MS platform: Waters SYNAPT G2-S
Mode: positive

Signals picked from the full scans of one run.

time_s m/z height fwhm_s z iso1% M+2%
601 176.118 4.7e2 64 - - -
601 831.678 4.6e2 52 - - -
601 295.151 3.2e2 76 - - -
601 178.134 3.1e2 62 - - -
601 207.099 3.0e2 64 - - -
601 249.109 2.8e2 28 - - -
601 269.136 2.4e2 67 - - -
601 329.211 2.1e2 23 - - -
604 385.235 1.0e3 24 - - -
604 255.120 5.7e2 76 - - -
604 263.161 3.7e2 100 - - -
604 479.335 2.5e2 20 - - -
604 277.105 2.0e2 64 - - -
609 138.103 9.7e2 127 - - -
609 551.625 4.4e2 36 - - -
609 291.156 3.9e2 59 - - -
609 149.023 3.4e2 36 - - -
609 132.081 1.8e2 52 - - -
612 495.337 1.4e3 20 2 63 -
612 427.340 1.4e3 16 - - -
612 365.266 1.2e3 12 - - -
612 783.717 8.5e2 116 - - -
612 383.314 8.0e2 12 - - -
612 284.294 4.5e2 28 - - -
612 770.850 4.0e2 39 - - -
612 149.108 3.2e2 44 - - -
612 323.182 2.9e2 28 - - -
617 249.147 4.1e2 31 - - -
617 816.703 3.4e2 21 - - -
617 310.913 3.0e2 39 - - -
617 307.191 2.9e2 36 - - -
617 262.115 2.9e2 23 - - -
617 279.153 2.8e2 36 - - -
617 124.076 2.4e2 72 - - -
617 192.112 1.9e2 51 - - -
617 231.061 1.6e2 41 - - -
621 420.885 8.7e2 178 - - -
621 349.272 6.6e2 24 - - -
621 743.691 5.2e2 60 - - -
621 287.087 2.6e2 56 - - -
621 191.103 2.3e2 100 - - -
621 817.721 2.1e2 23 - - -
625 230.248 6.0e2 254 - - -
625 784.723 5.9e2 79 - - -
625 191.128 2.6e2 71 - - -
625 149.071 2.4e2 64 - - -
625 349.187 2.3e2 43 - - -
625 299.146 2.1e2 31 - - -
629 171.100 1.0e3 265 - - -
629 830.735 4.8e2 64 - - -
629 388.849 3.7e2 80 - - -
629 745.589 3.4e2 28 - - -
629 195.125 2.7e2 28 - - -
629 846.705 2.5e2 67 - - -
629 165.049 2.3e2 31 - - -
629 221.152 2.2e2 43 - - -
629 281.171 2.2e2 28 - - -
632 343.132 6.4e2 32 - - -
632 556.859 3.6e2 78 - - -
632 253.141 2.5e2 31 - - -
632 134.097 2.4e2 95 - - -
632 214.114 2.4e2 64 - - -
632 257.100 2.3e2 103 - - -
632 828.806 2.2e2 99 - - -
632 411.118 2.0e2 16 - - -
637 351.096 3.3e2 55 - - -
637 153.103 3.0e2 99 - - -
637 389.250 2.7e2 39 - - -
637 272.155 2.6e2 28 - - -
637 178.097 1.9e2 36 - - -
637 126.076 1.9e2 28 - - -
637 684.202 1.7e2 23 - - -
640 831.681 4.4e2 78 1 76 -
640 429.236 4.3e2 40 - - -
640 447.102 4.3e2 23 - - -
640 551.405 3.1e2 16 - - -
640 134.071 2.7e2 155 - - -
640 185.890 2.6e2 47 - - -
640 443.333 2.3e2 28 - - -
645 553.378 1.1e3 16 2 66 -
645 263.127 2.7e2 43 - - -
645 310.835 2.0e2 63 - - -
645 141.103 1.8e2 75 - - -
648 841.723 7.2e2 106 - - -
648 230.140 7.2e2 44 - - -
648 317.133 3.5e2 59 - - -
648 174.938 3.0e2 111 - - -
648 175.084 2.8e2 95 - - -
648 311.146 2.0e2 59 - - -
653 174.128 9.0e2 201 - - -
653 378.899 7.3e2 119 - - -
653 845.700 5.2e2 28 - - -
653 236.170 4.8e2 87 - - -
653 149.108 3.5e2 31 - - -
653 171.065 3.4e2 24 - - -
653 221.076 2.7e2 39 - - -
653 182.190 2.4e2 28 - - -
653 153.113 2.2e2 44 - - -
656 582.402 9.8e2 20 - - -
656 498.900 6.7e2 164 - - -
